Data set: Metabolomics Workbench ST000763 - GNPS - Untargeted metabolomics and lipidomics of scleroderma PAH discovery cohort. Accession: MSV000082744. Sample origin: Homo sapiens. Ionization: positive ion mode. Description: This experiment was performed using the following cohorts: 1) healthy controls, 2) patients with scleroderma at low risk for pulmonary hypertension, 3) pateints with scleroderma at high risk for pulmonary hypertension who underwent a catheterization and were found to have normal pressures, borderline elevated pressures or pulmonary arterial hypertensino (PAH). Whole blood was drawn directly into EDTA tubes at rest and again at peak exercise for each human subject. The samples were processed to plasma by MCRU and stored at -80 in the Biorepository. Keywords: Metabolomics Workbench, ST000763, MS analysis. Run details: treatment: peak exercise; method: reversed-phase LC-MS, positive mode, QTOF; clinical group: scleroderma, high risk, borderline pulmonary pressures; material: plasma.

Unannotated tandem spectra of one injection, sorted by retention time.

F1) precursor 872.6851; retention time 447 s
184.073[0.119]
814.631[1.000]

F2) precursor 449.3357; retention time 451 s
59.063[0.285]
162.948[0.116]
184.070[0.044]
222.024[0.033]
262.258[0.079]
350.353[0.038]
366.183[0.050]
410.305[0.228]
419.312[1.000]
419.816[0.100]
449.340[0.466]

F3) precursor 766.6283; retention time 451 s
184.074[0.119]
203.183[0.046]
361.274[1.000]
375.283[0.030]
406.308[0.679]
484.280[0.109]
581.543[0.047]
625.557[0.379]
665.461[0.041]
707.496[0.041]
748.577[0.038]

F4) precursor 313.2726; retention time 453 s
91.055[0.685]
149.022[1.000]
205.086[0.323]
239.068[0.078]
278.143[0.032]
313.273[0.699]

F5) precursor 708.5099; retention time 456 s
495.268[0.163]
551.328[0.184]
607.389[0.331]
663.449[0.663]
667.234[0.111]
708.512[1.000]

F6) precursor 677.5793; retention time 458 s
59.062[0.052]
59.067[0.076]
579.535[1.000]

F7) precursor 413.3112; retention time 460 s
100.124[0.011]
104.109[0.011]
118.917[0.016]
162.945[0.121]
171.005[0.010]
177.996[0.020]
184.072[0.050]
203.177[0.016]
222.020[0.038]
264.269[0.069]
281.191[0.012]
320.212[0.026]
404.305[0.253]
413.310[1.000]

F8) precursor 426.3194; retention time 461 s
86.101[0.013]
100.114[0.032]
118.918[0.012]
162.947[0.138]
166.059[0.014]
184.073[0.016]
222.022[0.042]
264.269[0.158]
307.214[0.013]
383.160[0.014]
409.234[0.011]
411.322[0.019]
417.316[0.125]
426.318[1.000]

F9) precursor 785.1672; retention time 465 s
184.073[1.000]
185.076[0.033]
759.569[0.056]
760.579[0.215]
766.649[0.053]
767.648[0.062]
781.544[0.055]
782.566[0.202]

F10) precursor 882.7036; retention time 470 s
184.073[0.105]
464.339[0.040]
824.651[1.000]
882.694[0.213]

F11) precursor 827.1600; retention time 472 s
184.073[0.795]
185.077[0.030]
797.622[0.047]
809.686[0.031]
813.685[0.036]
815.697[0.050]
827.155[1.000]

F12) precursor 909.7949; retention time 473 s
184.073[0.072]
630.619[0.077]
792.667[0.188]
810.679[0.097]
850.666[0.062]
851.669[1.000]

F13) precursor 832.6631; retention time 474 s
184.073[0.065]
361.274[0.060]
472.355[0.051]
612.591[0.010]
630.616[0.013]
649.515[0.018]
691.602[0.049]
745.599[0.011]
773.506[0.036]
774.633[0.108]
797.662[0.010]
803.125[0.014]
815.696[0.015]
832.654[1.000]

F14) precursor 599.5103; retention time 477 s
59.063[0.111]
313.283[0.069]
564.498[0.050]
564.516[0.037]
599.511[1.000]

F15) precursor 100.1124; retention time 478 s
53.042[0.049]
55.058[1.000]
83.088[0.758]
100.115[0.654]

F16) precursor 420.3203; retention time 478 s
139.003[0.020]
162.948[0.174]
184.070[0.045]
185.081[0.026]
222.022[0.033]
250.248[0.033]
264.260[0.029]
264.275[0.072]
313.001[0.020]
319.213[0.020]
325.047[0.068]
343.055[0.041]
411.316[0.202]
420.319[1.000]

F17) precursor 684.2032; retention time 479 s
147.066[0.016]
207.032[0.027]
221.085[0.051]
266.999[0.027]
281.053[0.036]
295.104[0.013]
341.018[0.210]
355.071[0.132]
400.984[0.023]
429.090[0.318]
489.055[0.014]
684.203[1.000]

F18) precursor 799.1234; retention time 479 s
184.072[1.000]
264.280[0.088]
278.281[0.272]
618.620[0.440]
618.636[0.135]
774.627[0.151]
780.651[0.858]
780.679[0.776]

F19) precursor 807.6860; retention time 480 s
184.073[0.091]
185.075[0.014]
360.260[0.014]
387.289[0.013]
448.351[0.013]
449.359[0.015]
594.622[0.013]
624.581[0.019]
624.626[0.067]
666.588[0.026]
748.503[0.016]
748.615[0.237]
805.039[0.013]
807.689[1.000]

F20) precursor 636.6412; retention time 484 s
59.064[0.102]
264.270[0.345]
282.281[0.055]
337.271[0.055]
339.293[0.063]
430.378[0.034]
537.537[0.048]
600.610[0.068]
601.514[0.094]
618.619[0.989]
636.638[1.000]

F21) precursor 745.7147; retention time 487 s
184.072[0.087]
262.255[0.109]
264.271[0.087]
604.599[0.044]
610.590[0.051]
628.604[1.000]
646.615[0.404]
745.719[0.354]

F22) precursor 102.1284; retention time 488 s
58.068[0.176]
60.048[0.605]
60.084[0.179]
72.084[0.030]
74.099[0.126]
102.129[1.000]

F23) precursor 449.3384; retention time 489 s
59.063[0.455]
170.127[0.016]
206.043[0.035]
264.275[0.020]
410.318[0.037]
410.334[0.126]
419.340[0.158]
419.830[0.025]
449.339[1.000]

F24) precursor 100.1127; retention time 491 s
53.042[0.044]
55.058[1.000]
83.088[0.761]
100.115[0.799]

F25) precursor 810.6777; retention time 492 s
184.072[0.329]
252.267[0.019]
264.270[0.080]
618.617[0.040]
630.620[0.164]
632.636[0.026]
648.618[0.037]
669.615[0.064]
751.578[0.046]
792.659[0.059]
808.000[0.016]
810.671[1.000]

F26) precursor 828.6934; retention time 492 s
184.073[0.137]
264.269[0.026]
618.616[0.014]
630.617[0.083]
632.632[0.011]
648.626[0.102]
666.630[0.011]
779.608[0.009]
810.677[0.267]
815.693[0.021]
816.703[0.017]
817.707[0.018]
818.695[0.011]
828.685[1.000]

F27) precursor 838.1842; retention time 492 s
654.614[0.663]
655.616[0.111]
778.608[1.000]
779.612[0.234]
838.181[0.158]

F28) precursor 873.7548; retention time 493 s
184.073[0.146]
815.699[1.000]
873.752[0.151]

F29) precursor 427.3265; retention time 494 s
86.099[0.011]
118.921[0.012]
162.948[0.113]
166.059[0.009]
184.075[0.018]
222.022[0.058]
264.270[0.082]
295.201[0.017]
376.386[0.009]
406.335[0.018]
409.314[0.008]
412.319[0.011]
418.322[0.271]
427.327[1.000]

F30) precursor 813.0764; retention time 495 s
184.074[0.342]
264.269[0.297]
282.280[0.034]
614.619[0.137]
632.632[0.431]
650.642[0.046]
794.684[1.000]
809.640[0.083]
810.656[0.039]
813.085[0.058]

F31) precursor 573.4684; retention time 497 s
59.064[0.172]
88.117[0.017]
100.112[0.018]
307.163[0.051]
314.274[0.040]
538.516[0.011]
556.539[0.075]
573.467[1.000]

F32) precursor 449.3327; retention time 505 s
59.064[0.401]
350.337[0.158]
366.187[0.060]
419.310[0.051]
419.335[0.013]
428.826[0.026]
449.337[1.000]

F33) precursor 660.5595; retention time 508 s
165.089[0.007]
292.309[0.006]
429.375[0.053]
430.387[0.011]
434.334[0.011]
453.296[0.011]
454.291[0.011]
561.506[0.017]
625.443[0.017]
642.597[0.013]
642.631[0.013]
642.647[0.009]
660.566[1.000]

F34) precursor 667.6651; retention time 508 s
236.237[0.140]
339.289[0.193]
340.294[0.199]
366.302[0.030]
367.322[0.154]
368.324[0.207]
586.595[0.050]
604.603[0.534]
622.614[0.239]
632.568[1.000]
649.626[0.112]
650.577[0.094]

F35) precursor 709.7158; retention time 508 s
59.062[0.018]
88.114[0.206]
224.235[0.017]
236.237[0.081]
254.245[0.017]
264.270[0.014]
586.590[0.045]
594.576[0.015]
604.602[0.392]
609.620[0.014]
610.610[0.020]
622.616[0.127]
664.451[0.025]
709.713[1.000]

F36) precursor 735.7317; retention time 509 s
88.114[0.199]
184.070[0.018]
262.254[0.091]
264.269[0.022]
282.279[0.023]
600.604[0.027]
612.607[0.042]
618.615[0.086]
630.615[0.448]
636.629[0.112]
648.628[0.163]
718.560[0.016]
735.732[1.000]

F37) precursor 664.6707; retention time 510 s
59.063[0.136]
365.306[0.011]
369.351[0.019]
370.355[0.016]
496.268[0.010]
565.568[0.026]
606.621[0.016]
608.401[0.013]
628.622[0.010]
629.535[0.077]
646.638[0.068]
647.543[0.014]
647.674[0.013]
664.671[1.000]

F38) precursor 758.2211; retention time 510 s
147.066[0.016]
184.073[0.034]
207.031[0.015]
221.085[0.035]
267.001[0.009]
281.051[0.152]
295.102[0.009]
326.964[0.011]
341.017[0.067]
355.071[0.055]
415.035[0.052]
429.090[0.081]
503.105[0.127]
758.220[1.000]

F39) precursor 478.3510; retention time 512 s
88.078[0.106]
88.113[1.000]

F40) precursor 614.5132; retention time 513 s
100.112[0.264]
133.088[0.020]
263.257[0.023]
266.293[0.042]
281.014[0.056]
313.264[0.022]
313.285[0.029]
341.308[0.026]
429.237[0.036]
563.346[0.071]
579.368[0.076]
579.532[0.144]
597.444[0.032]
614.517[1.000]

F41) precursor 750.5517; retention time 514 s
88.114[0.068]
310.310[0.070]
609.520[0.033]
632.633[0.096]
633.637[0.456]
645.626[0.036]
650.645[0.145]
651.647[0.852]
750.552[1.000]

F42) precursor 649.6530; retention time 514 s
262.253[0.171]
263.256[0.151]
264.269[0.038]
613.613[0.090]
631.622[1.000]

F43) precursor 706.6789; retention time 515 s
59.063[0.107]
266.283[0.019]
333.278[0.023]
339.289[0.032]
385.346[0.130]
589.618[0.045]
606.622[0.028]
607.621[0.157]
630.613[0.022]
630.634[0.018]
648.627[0.024]
671.559[0.037]
689.572[0.047]
706.679[1.000]

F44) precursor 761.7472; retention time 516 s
184.073[0.761]
185.076[0.128]
264.269[0.123]
278.286[0.065]
308.289[0.033]
310.311[0.083]
337.274[0.076]
339.291[0.039]
626.626[0.091]
644.634[1.000]
662.643[0.367]
744.550[0.162]
761.750[0.332]

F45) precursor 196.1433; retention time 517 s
69.964[0.225]
71.942[0.087]
73.036[0.062]
112.051[0.101]
113.952[1.000]
137.109[0.032]
154.097[0.195]
154.976[0.781]
196.142[0.391]

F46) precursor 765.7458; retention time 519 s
59.063[0.138]
102.129[0.072]
264.270[0.117]
308.295[0.201]
579.529[0.119]
580.538[0.672]
618.623[0.131]
624.505[0.079]
630.614[0.149]
648.629[1.000]
659.629[0.048]
666.633[0.191]
666.657[0.071]
748.515[0.136]

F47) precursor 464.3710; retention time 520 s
59.065[0.029]
74.098[0.949]
84.078[0.034]
88.113[0.053]
162.961[0.072]
343.016[0.052]
343.033[0.035]
404.807[0.094]
429.292[0.058]
431.079[0.175]
434.330[0.195]
446.398[0.079]
464.368[1.000]

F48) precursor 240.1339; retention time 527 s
84.076[0.036]
85.042[0.295]
113.072[0.028]
127.088[0.679]
139.050[0.031]
141.061[0.031]
149.022[0.032]
156.084[0.048]
156.114[0.032]
180.975[0.083]
198.091[0.100]
198.128[0.046]
198.163[0.027]
240.136[1.000]

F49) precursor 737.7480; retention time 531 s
88.114[0.431]
264.268[0.214]
282.279[0.031]
614.622[0.088]
632.631[1.000]
650.642[0.340]
737.745[0.977]

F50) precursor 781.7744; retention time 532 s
132.138[1.000]
184.073[0.081]
598.484[0.083]
682.666[0.095]
721.578[0.037]
722.479[0.112]
722.531[0.035]
746.631[0.126]
781.769[0.785]

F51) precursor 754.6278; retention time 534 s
184.074[0.033]
307.264[0.036]
338.300[0.051]
672.625[1.000]
695.532[0.039]
712.376[0.059]
713.384[0.385]

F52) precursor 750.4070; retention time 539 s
709.378[1.000]
750.406[0.162]

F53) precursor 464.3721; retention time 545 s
74.098[1.000]
84.079[0.042]
88.114[0.057]
100.112[0.034]
149.020[0.037]
343.019[0.042]
381.209[0.044]
381.251[0.059]
429.089[0.031]
431.087[0.165]

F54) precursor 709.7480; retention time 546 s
59.063[0.174]
88.113[0.967]
165.091[0.085]
264.271[0.215]
268.298[0.086]
370.354[0.122]
429.374[0.327]
604.636[0.163]
622.645[1.000]
628.637[0.136]
646.649[0.802]
664.443[0.095]
664.663[0.294]
674.621[0.138]

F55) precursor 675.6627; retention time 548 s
360.352[0.399]
640.627[1.000]
658.639[0.031]
675.664[0.154]

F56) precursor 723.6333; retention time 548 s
59.063[0.110]
340.293[0.012]
369.351[0.013]
370.349[0.019]
607.404[0.010]
608.567[0.029]
663.454[0.034]
663.484[0.008]
665.634[0.011]
678.674[0.009]
681.623[0.011]
688.572[0.009]
688.628[0.014]
723.637[1.000]

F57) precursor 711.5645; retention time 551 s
325.212[0.020]
343.227[0.061]
369.352[0.145]
370.356[0.077]
382.314[0.010]
411.340[0.012]
412.347[0.024]
578.522[0.011]
648.572[0.014]
693.640[0.019]
693.693[0.017]
694.608[0.021]
709.296[0.011]
711.561[1.000]

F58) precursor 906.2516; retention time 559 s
207.032[0.009]
221.083[0.029]
267.002[0.009]
281.050[0.036]
295.104[0.014]
341.020[0.052]
355.070[0.125]
400.979[0.011]
415.038[0.014]
429.088[0.174]
503.103[0.014]
577.125[0.010]
889.256[0.008]
906.257[1.000]

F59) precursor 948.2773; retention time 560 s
59.063[0.044]
100.116[0.007]
502.508[0.007]
520.509[0.009]
637.509[0.010]
685.546[0.008]
860.739[0.022]
863.605[0.011]
886.387[0.009]
888.485[0.009]
888.595[0.009]
930.201[0.009]
930.724[0.014]
948.282[1.000]

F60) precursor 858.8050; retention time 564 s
88.113[0.045]
184.073[0.162]
547.471[1.000]
549.487[0.755]
561.453[0.031]
573.482[0.057]
575.503[0.295]
599.502[0.058]
763.506[0.049]
775.545[0.038]
793.550[0.059]
823.684[0.033]
841.689[0.351]
